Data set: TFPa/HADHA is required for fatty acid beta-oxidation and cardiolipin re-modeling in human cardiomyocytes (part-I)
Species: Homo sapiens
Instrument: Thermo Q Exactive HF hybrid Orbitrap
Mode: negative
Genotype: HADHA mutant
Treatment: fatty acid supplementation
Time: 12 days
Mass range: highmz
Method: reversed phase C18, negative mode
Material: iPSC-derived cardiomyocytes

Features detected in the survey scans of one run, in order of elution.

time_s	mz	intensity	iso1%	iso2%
238	1671.0791	1.1e5	57	22
238	1645.0741	1.1e5	78	52
238	1795.9826	8.8e4	101	95
238	1760.0049	7.9e4	103	64
238	1595.0532	7.2e4	-	-
238	1815.0221	6.3e4	-	-
238	1621.0686	6.0e4	-	-
238	1713.0136	4.9e4	-	-
238	1903.0403	4.7e4	-	-
238	1843.0108	4.0e4	63	45
238	1836.9947	4.0e4	75	-
238	1702.0431	3.9e4	-	-
238	1799.9960	3.8e4	52	-
238	1726.0410	3.7e4	112	-
238	1794.0861	3.5e4	-	-
238	1896.0189	2.8e4	-	-
238	1857.9654	2.4e4	-	-
238	1817.9811	2.4e4	-	-
238	1610.0419	2.3e4	-	-
238	1882.9793	1.9e4	-	-
238	1752.0576	6.7e4	-	-
238	1825.0135	3.4e4	-	-
238	1754.0622	3.2e4	-	-
238	1817.0102	2.7e4	-	-
238	1718.3288	2.6e4	-	-
238	1619.0623	4.4e4	-	-
238	1754.9805	3.0e4	76	45
238	1898.0198	1.9e4	-	-
239	1716.7691	2.6e4	117	-
239	1753.9954	2.6e4	-	-
239	1688.0098	1.3e5	-	-
239	1591.0072	9.0e4	95	61
239	1753.0608	7.5e4	-	-
239	1814.0185	6.9e4	-	-
239	1559.0185	6.9e4	82	45
239	1574.0669	6.3e4	81	47
239	1470.9258	5.8e4	78	43
239	1798.9922	5.4e4	-	-
239	1902.0356	4.5e4	-	-
239	1448.9440	4.3e4	84	42
239	1835.9860	4.3e4	-	-
239	1816.0242	4.2e4	-	-
239	1842.0059	4.2e4	-	-
239	1551.9913	3.7e4	85	49
239	1904.0358	3.4e4	-	-
239	1716.3189	3.4e4	120	-
239	1897.0160	3.4e4	-	-
239	1736.0022	2.9e4	90	-
239	1583.0249	2.8e4	61	-
239	1771.9653	2.8e4	98	97
239	1905.0156	2.4e4	-	-
239	1247.7235	2.3e4	61	-
239	1858.9814	2.0e4	86	-
239	1818.9798	2.0e4	-	-
239	1881.9877	1.9e4	-	-
239	1793.9505	1.9e4	-	-
239	1918.0054	1.8e4	-	-
239	1612.9874	4.0e4	96	86
239	1781.9998	2.1e4	101	-
240	1846.0464	7.7e4	105	82
240	1663.0009	6.5e4	106	-
240	1684.9733	2.2e4	107	-
240	1229.7523	9.7e4	72	25
240	1786.0236	3.9e4	102	-
240	1224.7666	3.6e4	-	-
240	1840.0264	2.9e4	92	-
240	1660.9774	2.7e4	-	-
240	1496.9393	2.5e4	113	58
240	1862.0032	2.1e4	86	86
240	1689.0159	1.4e5	112	-
240	1640.0037	7.8e4	-	-
240	1849.0199	5.2e4	82	53
240	1585.0337	4.8e4	93	-
240	1567.0072	4.5e4	-	-
240	1600.0854	4.4e4	67	44
240	1710.9927	3.7e4	130	-
240	1876.0462	2.8e4	53	-
240	1474.9607	2.6e4	-	-
240	1578.0059	2.4e4	93	-
240	1826.0149	2.2e4	64	-
241	1594.0570	9.3e4	108	-
241	1858.0435	3.6e4	102	-
241	1954.0556	2.2e4	97	-
241	1768.3617	1.2e5	107	56
241	1209.7259	1.1e5	83	38
241	1769.3073	1.1e5	-	-
241	1639.0032	9.4e4	-	-
241	1767.7805	8.1e4	120	-
241	1758.1009	8.0e4	54	-
241	1223.7545	7.2e4	61	-
241	1866.0426	7.0e4	106	57
241	1812.0400	6.1e4	86	-
241	1806.0269	5.4e4	80	77
241	1768.4456	5.0e4	179	-
241	1769.7886	4.8e4	-	-
241	1769.4543	4.8e4	64	-
241	1555.0186	4.1e4	96	-
241	1707.3509	4.0e4	-	-
241	1766.7276	3.7e4	-	-
241	1736.0801	2.5e4	-	-
241	1674.0809	1.8e4	-	-
241	1584.0528	1.8e4	-	-
242	1604.0220	1.0e5	123	-
242	1249.7796	4.0e4	85	32
242	1543.0137	3.5e4	-	-
242	1705.7997	3.4e4	-	-
242	1767.7052	3.3e4	102	-
242	1888.0246	3.0e4	79	71
242	1611.0539	2.9e4	-	-
242	1532.0260	2.1e4	-	-
243	1496.0712	6.4e4	87	47
243	1626.0599	4.8e4	87	38
243	1612.0573	3.2e4	46	-
243	1409.0982	6.3e4	56	-
243	1616.0195	6.0e4	-	-
243	1581.0443	5.9e4	74	-
243	1816.0720	5.0e4	106	59
243	1407.0191	4.7e4	41	-
243	1472.0737	4.4e4	77	-
243	1724.0822	3.0e4	37	-
243	1590.0654	2.8e4	65	-
243	1660.9763	2.5e4	-	-
243	1532.0494	2.4e4	91	-
243	1544.0273	2.3e4	-	-
243	1482.0432	2.1e4	-	-
243	1428.9997	2.0e4	-	-
244	1408.1013	5.3e4	-	-
244	1737.0175	5.2e4	118	-
244	1394.0729	3.9e4	71	-
244	1654.0445	3.7e4	-	-
244	1748.0964	2.3e4	29	-
244	1476.0735	1.8e4	75	42
244	1535.0772	1.3e5	-	-
244	1665.0193	1.2e5	93	-
244	1433.0352	1.0e5	93	-
244	1505.0329	9.3e4	84	42
244	1593.0240	8.1e4	-	-
244	1584.0855	5.4e4	64	-
244	1686.9987	5.3e4	96	-
244	1542.0089	3.8e4	-	-
244	1587.0489	3.4e4	70	-
244	1436.0492	2.4e4	42	-
244	1848.0571	2.3e4	93	-
244	1537.0787	2.0e4	-	-
244	1479.0077	1.9e4	-	-
244	1455.0171	5.3e4	94	-
244	1564.9803	2.2e4	82	-
245	1568.0194	6.7e4	-	-
245	1536.0858	6.3e4	-	-
245	1435.0444	5.0e4	-	-
245	1592.0155	4.7e4	-	-
245	1614.9997	4.0e4	-	-
245	1672.0696	3.2e4	-	-
245	1569.0229	6.5e4	56	-
245	1713.0180	5.3e4	-	-
245	1589.9951	4.9e4	92	-
245	1653.0356	2.8e4	-	-
245	1539.9862	2.7e4	96	-
245	1563.9742	2.5e4	-	-
245	1603.0149	2.3e4	-	-
245	1229.7545	2.2e4	-	-
245	1611.9647	2.2e4	128	-
245	1620.0447	1.2e5	51	-
245	1641.0175	9.2e4	86	-
245	1662.9991	5.4e4	88	-
245	1640.0080	3.6e4	-	-
245	1561.0330	3.1e4	78	35
245	1518.0043	3.0e4	100	-
245	1661.9872	2.5e4	-	-
245	1580.0339	2.4e4	-	-
245	1636.9706	2.3e4	81	-
245	1529.0053	2.2e4	82	-
245	1550.9804	1.8e4	78	76
246	1652.0286	2.3e4	-	-
246	1217.7145	2.4e4	-	-
247	1275.7960	7.9e4	76	25
247	1277.7356	6.4e4	70	40
247	1253.6925	2.3e4	66	53
247	1218.7177	1.8e4	38	-
247	1243.7561	2.2e4	62	-
248	1256.7731	5.4e4	-	-
248	1255.7698	7.2e4	-	-
248	1509.0705	5.1e4	70	-
248	1485.0714	4.4e4	71	-
248	1481.0333	2.9e4	80	-
248	1257.7772	2.2e4	30	-
249	1460.0387	2.8e4	-	-
249	1610.1011	5.7e4	83	44
249	1531.0469	3.4e4	81	-
249	1535.0842	2.4e4	64	-
249	1536.0771	1.8e4	-	-
249	1586.0971	3.6e4	-	-
249	1561.1000	7.8e4	-	-
249	1461.1335	3.5e4	50	35
249	1487.0844	2.1e4	-	-
249	1734.1129	2.0e4	-	-
249	1642.0770	2.2e4	-	-
249	1511.0825	2.1e4	-	-
249	1666.0759	2.0e4	-	-
249	1446.0967	1.9e4	-	-
249	1596.0786	1.9e4	66	-
249	1524.1050	1.2e5	93	46
249	1584.0805	8.6e4	79	-
249	1560.0915	8.6e4	-	-
249	1684.0951	5.0e4	91	48
249	1448.0693	5.0e4	86	42
249	1498.0912	4.7e4	87	47
249	1437.0793	4.4e4	90	53
249	1459.0558	4.3e4	-	-
249	1633.0698	4.2e4	-	-
249	1706.0771	4.0e4	83	-
249	1507.0429	3.6e4	78	-
249	1608.0519	3.6e4	123	-
249	1562.0895	3.3e4	-	-
249	1648.1145	3.3e4	-	-
249	1659.0857	3.3e4	-	-
249	1557.0451	3.2e4	95	62
249	1587.0480	3.1e4	92	-
249	1573.0842	3.0e4	54	-
249	1460.1227	2.8e4	-	-
249	1622.0933	2.7e4	85	54
249	1730.0786	2.7e4	98	-
249	1241.7756	2.3e4	-	-
249	1546.0718	2.1e4	82	-
249	1475.0315	2.1e4	106	60
249	1735.1180	1.9e4	-	-
249	1423.0573	1.8e4	75	-
250	1231.7696	1.9e4	67	-
250	1502.0539	4.5e4	50	-
250	1649.1187	3.1e4	-	-
250	1425.0166	2.2e4	74	35
250	1242.7793	1.8e4	-	-
251	1486.0028	1.7e4	-	-
252	1319.7018	3.1e4	75	69
252	1558.0250	2.3e4	-	-
252	1667.0412	1.9e4	-	-
252	1239.7000	9.7e4	55	19
252	1345.7607	2.6e4	-	-
252	1301.8131	2.2e4	70	-
252	1299.6929	2.1e4	-	-
252	1634.5120	2.3e4	78	-
253	1209.2199	2.2e4	115	-
253	1782.1061	3.7e4	49	-
253	1322.6893	1.8e4	46	-
253	1238.7018	1.1e5	-	-
253	1343.7458	9.3e4	74	-
253	1907.2536	6.9e4	115	68
253	1283.7233	6.8e4	73	34
253	1264.7238	6.3e4	88	32
253	1546.0586	4.9e4	98	-
253	1773.1165	4.2e4	55	26
253	1794.0942	2.9e4	82	98
253	1934.2727	2.8e4	67	36
253	1627.0120	2.6e4	132	-
253	1607.4816	2.5e4	64	40
253	1223.6965	2.5e4	80	48
253	1235.6567	2.3e4	66	-
253	1770.6146	2.2e4	136	-
253	1259.6799	1.9e4	74	-
253	1365.7280	1.8e4	-	-
253	1329.7291	6.2e4	72	29
253	1646.0893	5.1e4	82	44
253	1606.0426	4.4e4	-	-
253	1533.0427	4.1e4	90	-
253	1545.8768	3.4e4	-	-
253	1577.9877	3.0e4	155	-
253	1987.2444	2.8e4	100	-
253	1764.0730	2.3e4	-	-
253	1557.0220	2.1e4	-	-
253	1221.2434	2.0e4	114	-
253	1758.1040	2.0e4	85	56
253	1975.2527	1.9e4	-	-
253	1998.2466	1.9e4	90	-
253	1555.0101	1.8e4	-	-
253	1411.7348	1.8e4	72	-
253	1954.2777	1.4e5	125	78
253	1583.0550	1.1e5	81	-
253	1976.2590	1.1e5	116	70
253	1682.0752	9.5e4	104	109
253	1502.0532	8.0e4	-	-
253	1598.0968	4.4e4	-	-
253	1965.2582	4.0e4	104	82
253	1880.2904	3.3e4	117	69
253	1706.0835	3.2e4	-	-
253	1781.6021	3.1e4	87	-
253	1523.0661	3.0e4	55	30
253	1579.9957	2.5e4	-	-
253	1604.0172	2.1e4	-	-
253	1388.9426	1.9e4	45	-
253	1573.0788	5.9e4	-	-
253	1579.5039	2.9e4	-	-
254	1544.8716	3.4e4	-	-
254	1559.0574	9.0e4	86	45
254	1883.2553	6.2e4	106	55
254	1501.0491	9.1e4	-	-
254	1474.0877	6.1e4	96	42
254	1644.1048	5.3e4	97	-
254	1585.0617	5.2e4	-	-
254	1581.0382	4.9e4	87	-
254	1605.0344	4.8e4	-	-
254	1599.1002	3.9e4	63	-
254	1386.9385	3.1e4	104	-
254	1522.0674	3.1e4	-	-
254	1487.0883	3.0e4	65	-
254	1933.2692	2.9e4	-	-
254	1652.0635	2.7e4	-	-
254	1574.0874	2.6e4	-	-
254	1666.0881	2.6e4	-	-
254	1603.0109	2.3e4	-	-
254	1668.0891	2.0e4	-	-
254	1593.0385	1.8e4	-	-
254	1856.2877	2.2e4	102	68
254	1498.8648	1.8e4	86	-
254	1477.0482	1.1e5	89	48
254	1277.7122	6.3e4	69	-
254	1450.0877	6.0e4	89	-
254	1667.0844	2.7e4	-	-
255	1629.0252	2.5e4	116	-
255	1524.8804	2.4e4	-	-
255	1609.0724	7.6e4	78	-
255	1527.0653	5.1e4	-	-
255	1452.1026	1.9e4	-	-
255	1631.0515	5.3e4	73	-
255	1635.0832	5.2e4	-	-
255	1656.0627	4.2e4	91	-
255	1608.0650	4.1e4	-	-
255	1586.0821	3.8e4	-	-
255	1279.7203	3.0e4	47	-
255	1293.8070	2.0e4	72	34
255	1525.8825	1.9e4	49	-
255	1301.7593	6.5e4	66	32
255	1281.7864	4.7e4	76	33
255	1288.7556	2.3e4	-	-
255	1577.0887	1.8e4	95	-
255	1528.0699	5.1e4	47	-
255	1511.0867	1.9e4	-	-
257	1569.0681	2.2e4	-	-
257	1258.7812	2.0e4	31	-
257	1689.0975	1.8e4	105	-
257	1613.0654	1.3e5	-	-
257	1517.0638	8.0e4	58	-
257	1768.0745	6.7e4	-	-
257	1642.1019	6.0e4	30	-
257	1567.0802	5.8e4	55	-
257	1553.0738	4.2e4	-	-
257	1586.0892	2.8e4	88	-
257	1708.0900	2.5e4	-	-
257	1725.0779	2.2e4	64	-
257	1492.0206	2.1e4	110	78
257	1700.0565	2.0e4	-	-
257	1544.0341	1.8e4	-	-
257	1753.0776	1.8e4	-	-
258	1563.0476	1.4e5	-	-
258	1794.0898	1.1e5	118	85
258	1503.0528	4.9e4	-	-
258	1667.0227	2.7e4	-	-
258	1709.0986	2.1e4	-	-
258	1877.0994	1.8e4	68	-
258	1718.0573	7.2e4	-	-
258	1797.1103	6.0e4	-	-
258	1512.0207	3.4e4	-	-
258	1504.0619	2.8e4	-	-
258	1520.0424	2.1e4	-	-
258	1876.0931	2.0e4	-	-
258	1462.0089	1.8e4	-	-
258	1650.0346	1.8e4	-	-
259	1513.0306	9.7e4	-	-
259	1452.0226	2.5e4	97	-
259	1818.0899	2.1e4	104	-
259	1488.0246	4.6e4	-	-
259	1466.0458	5.8e4	82	55
259	1489.0291	4.3e4	-	-
259	1313.7719	3.5e4	68	24
259	1510.0075	2.6e4	86	-
259	1469.0293	2.5e4	64	-
259	1498.0732	2.4e4	-	-
259	1454.0383	1.9e4	39	22
259	1618.0097	1.9e4	-	-
260	1719.0648	1.0e5	94	-
260	1574.1087	5.7e4	86	49
260	1741.0464	3.8e4	104	-
260	1643.0197	3.7e4	-	-
260	1550.8942	3.2e4	91	45
260	1619.0210	3.1e4	-	-
260	1451.0859	2.5e4	50	-
260	1495.0396	2.0e4	-	-
260	1494.0651	1.7e4	-	-
260	1536.0227	7.8e4	84	-
260	1521.0635	2.9e4	112	-
260	1499.0818	6.1e4	87	43
260	1644.0348	7.4e4	122	-
260	1668.0329	7.1e4	-	-
260	1562.0391	7.0e4	-	-
260	1820.1058	5.7e4	109	78
260	1600.1248	4.3e4	108	47
260	1767.0626	4.0e4	-	-
260	1492.0582	3.9e4	72	-
260	1545.0618	2.6e4	-	-
260	1593.0878	2.5e4	-	-
260	1710.1074	2.5e4	-	-
